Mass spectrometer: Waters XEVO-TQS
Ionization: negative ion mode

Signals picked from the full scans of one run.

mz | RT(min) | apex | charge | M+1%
154.734 | 9.57 | 2.0e6 | - | -
340.389 | 9.62 | 1.5e6 | - | -
266.961 | 9.62 | 1.1e6 | - | -
95.064 | 9.66 | 5.4e6 | - | -
141.289 | 9.66 | 2.3e6 | - | -
118.945 | 9.71 | 3.3e6 | - | -
119.265 | 9.71 | 2.4e6 | - | -
253.005 | 9.71 | 1.3e6 | - | -
76.881 | 9.75 | 2.8e6 | - | -
141.033 | 9.75 | 2.3e6 | - | -
284.630 | 9.75 | 1.7e6 | - | -
266.897 | 9.79 | 1.7e6 | - | -
313.054 | 9.79 | 1.6e6 | - | -
146.667 | 9.84 | 2.0e6 | - | -
479.619 | 9.84 | 1.4e6 | - | -
76.689 | 9.88 | 2.2e6 | - | -
77.073 | 9.88 | 2.1e6 | - | -
147.179 | 9.88 | 1.4e6 | - | -
298.138 | 9.93 | 2.2e6 | - | -
341.221 | 9.97 | 2.2e6 | - | -
207.936 | 9.97 | 1.6e6 | - | -
298.074 | 9.97 | 1.5e6 | - | -
77.137 | 10.01 | 2.5e6 | - | -
76.753 | 10.01 | 2.5e6 | - | -
77.009 | 10.01 | 2.5e6 | - | -
252.877 | 10.01 | 1.6e6 | - | -
141.289 | 10.01 | 1.6e6 | - | -
118.625 | 10.01 | 1.3e6 | - | -
172.660 | 10.01 | 1.3e6 | - | -
147.115 | 10.06 | 2.5e6 | - | -
118.753 | 10.06 | 2.3e6 | - | -
266.833 | 10.06 | 1.7e6 | - | -
179.959 | 10.06 | 1.5e6 | - | -
367.147 | 10.06 | 1.5e6 | - | -
196.796 | 10.06 | 1.5e6 | - | -
340.581 | 10.06 | 1.5e6 | - | -
284.950 | 10.06 | 1.3e6 | - | -
212.673 | 10.10 | 3.3e6 | - | -
253.261 | 10.10 | 2.6e6 | - | -
212.481 | 10.10 | 2.2e6 | - | -
340.965 | 10.10 | 1.9e6 | - | -
281.365 | 10.10 | 1.3e6 | - | -
340.453 | 10.15 | 3.9e6 | - | -
253.069 | 10.15 | 1.7e6 | - | -
212.417 | 10.15 | 1.3e6 | - | -
146.795 | 10.19 | 2.3e6 | - | -
312.926 | 10.19 | 1.9e6 | - | -
313.374 | 10.19 | 1.5e6 | - | -
227.142 | 10.23 | 2.0e6 | - | -
281.237 | 10.23 | 2.0e6 | - | -
146.923 | 10.23 | 1.4e6 | - | -
327.330 | 10.28 | 2.2e6 | - | -
420.919 | 10.28 | 1.9e6 | - | -
326.690 | 10.28 | 1.8e6 | - | -
399.219 | 10.28 | 1.8e6 | - | -
281.558 | 10.28 | 1.7e6 | - | -
223.621 | 10.28 | 1.7e6 | - | -
340.709 | 10.28 | 1.5e6 | - | -
123.427 | 10.36 | 2.6e6 | - | -
265.105 | 10.36 | 2.5e6 | - | -
312.798 | 10.36 | 2.4e6 | - | -
119.009 | 10.36 | 2.4e6 | - | -
341.093 | 10.36 | 2.3e6 | - | -
146.667 | 10.36 | 1.9e6 | - | -
76.625 | 10.36 | 1.7e6 | - | -
310.493 | 10.41 | 8.0e6 | - | -
179.895 | 10.41 | 2.7e6 | - | -
180.279 | 10.41 | 2.0e6 | - | -
267.089 | 10.41 | 2.0e6 | - | -
215.106 | 10.41 | 2.0e6 | - | -
178.422 | 10.41 | 1.9e6 | - | -
266.769 | 10.41 | 1.7e6 | - | -
119.137 | 10.45 | 3.0e6 | - | -
241.162 | 10.45 | 2.2e6 | - | -
179.767 | 10.45 | 2.2e6 | - | -
479.683 | 10.45 | 1.7e6 | - | -
312.670 | 10.50 | 2.5e6 | - | -
151.405 | 10.50 | 2.2e6 | - | -
266.833 | 10.54 | 2.2e6 | - | -
227.270 | 10.54 | 2.2e6 | - | -
284.758 | 10.54 | 1.7e6 | - | -
159.024 | 10.54 | 1.6e6 | - | -
180.087 | 10.58 | 3.4e6 | - | -
280.789 | 10.58 | 2.5e6 | - | -
269.074 | 10.58 | 2.4e6 | - | -
452.222 | 10.58 | 1.9e6 | - | -
421.304 | 10.58 | 1.9e6 | - | -
213.121 | 10.58 | 1.9e6 | - | -
451.838 | 10.58 | 1.8e6 | - | -
326.754 | 10.58 | 1.6e6 | - | -
479.427 | 10.63 | 4.2e6 | - | -
268.818 | 10.63 | 2.8e6 | - | -
313.054 | 10.63 | 2.3e6 | - | -
340.773 | 10.63 | 2.2e6 | - | -
285.015 | 10.63 | 1.8e6 | - | -
146.923 | 10.63 | 1.7e6 | - | -
141.225 | 10.63 | 1.7e6 | - | -
479.363 | 10.67 | 4.3e6 | - | -
576.340 | 10.67 | 2.1e6 | - | -
269.010 | 10.67 | 2.0e6 | - | -
